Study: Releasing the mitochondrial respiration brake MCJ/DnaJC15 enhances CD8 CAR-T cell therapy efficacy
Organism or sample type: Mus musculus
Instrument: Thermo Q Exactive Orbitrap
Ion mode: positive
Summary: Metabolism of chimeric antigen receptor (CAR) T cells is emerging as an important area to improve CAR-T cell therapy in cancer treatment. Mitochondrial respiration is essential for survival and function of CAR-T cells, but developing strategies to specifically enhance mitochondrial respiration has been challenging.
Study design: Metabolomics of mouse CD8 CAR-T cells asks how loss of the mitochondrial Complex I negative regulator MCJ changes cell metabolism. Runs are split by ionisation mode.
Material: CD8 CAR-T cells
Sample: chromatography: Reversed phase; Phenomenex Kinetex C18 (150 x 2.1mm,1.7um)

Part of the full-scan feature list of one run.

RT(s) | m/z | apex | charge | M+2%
106 | 319.136 | 9.4e4 | - | -
106 | 229.137 | 9.0e4 | - | -
106 | 628.812 | 7.8e4 | 2 | -
106 | 356.147 | 7.4e4 | - | -
106 | 152.071 | 7.1e4 | - | -
106 | 297.154 | 5.9e4 | - | -
106 | 158.096 | 5.4e4 | - | -
106 | 227.089 | 5.2e4 | - | -
106 | 569.278 | 4.9e4 | - | -
106 | 158.081 | 3.9e4 | - | -
107 | 344.228 | 7.2e5 | 1 | -
107 | 327.201 | 2.0e5 | - | -
107 | 200.089 | 1.7e5 | - | -
107 | 349.183 | 1.5e5 | - | -
107 | 453.235 | 1.2e5 | - | -
107 | 366.131 | 8.2e4 | - | -
107 | 370.126 | 8.0e4 | - | -
107 | 265.155 | 7.2e4 | - | -
107 | 466.184 | 6.7e4 | - | -
107 | 183.100 | 6.3e4 | - | -
107 | 211.094 | 6.1e4 | - | -
107 | 426.152 | 5.5e4 | - | -
107 | 480.199 | 4.3e4 | - | -
107 | 213.076 | 3.7e4 | - | -
107 | 201.110 | 7.1e5 | 1 | -
107 | 262.111 | 6.9e5 | 1 | -
107 | 457.181 | 3.2e5 | 1 | 30
107 | 179.128 | 1.7e5 | - | -
107 | 267.120 | 1.1e5 | - | -
107 | 224.186 | 1.0e5 | - | -
107 | 358.207 | 1.0e5 | - | -
107 | 246.170 | 8.3e4 | - | -
107 | 370.487 | 8.2e4 | - | -
107 | 386.158 | 6.6e4 | - | -
107 | 636.342 | 5.7e4 | - | -
107 | 78.999 | 4.3e4 | - | -
107 | 274.111 | 4.2e4 | - | -
107 | 388.254 | 4.7e5 | - | -
107 | 135.102 | 3.1e5 | - | -
107 | 245.100 | 2.0e5 | - | -
